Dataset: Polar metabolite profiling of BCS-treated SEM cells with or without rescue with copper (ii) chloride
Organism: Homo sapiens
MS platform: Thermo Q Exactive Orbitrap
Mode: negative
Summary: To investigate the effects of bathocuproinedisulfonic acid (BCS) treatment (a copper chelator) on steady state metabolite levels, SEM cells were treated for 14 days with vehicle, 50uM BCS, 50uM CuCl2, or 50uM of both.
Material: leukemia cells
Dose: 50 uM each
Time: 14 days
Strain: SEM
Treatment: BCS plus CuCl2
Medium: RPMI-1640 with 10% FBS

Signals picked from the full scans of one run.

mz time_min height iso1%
331.031 13.11 1.4e5 -
239.872 13.11 1.4e5 -
237.871 13.14 2.0e5 -
124.988 13.14 1.0e5 -
579.029 13.16 5.0e5 19
273.025 13.16 4.8e5 13
273.008 13.16 1.4e5 -
345.047 13.16 1.7e5 -
243.015 13.16 1.6e5 -
405.068 13.18 1.2e5 13
231.015 13.19 9.4e5 10
159.030 13.19 8.3e5 5
245.030 13.19 2.7e5 -
198.005 13.19 2.1e5 -
261.025 13.21 5.1e5 9
189.041 13.24 2.1e5 -
313.998 13.26 3.9e5 14
229.959 13.28 1.1e5 -
187.966 13.29 1.6e5 -
203.020 13.32 1.7e5 -
151.004 13.32 1.4e5 -
255.015 13.34 5.7e5 12
211.025 13.37 1.5e5 -
258.921 13.42 3.0e5 -
215.997 13.42 2.9e5 -
257.030 13.42 2.4e5 15
215.020 13.42 1.7e5 -
166.054 13.47 6.3e5 -
213.004 13.47 3.2e5 -
228.999 13.52 1.4e5 -
174.955 13.54 1.8e5 -
320.896 13.57 1.1e5 -
225.004 13.59 1.1e5 -
140.983 13.60 7.0e5 -
313.931 13.62 1.1e5 -
235.954 13.62 1.0e5 -
193.014 13.67 2.5e5 -
232.925 13.70 4.0e5 -
183.012 13.75 1.1e5 -
236.106 13.77 1.5e5 -
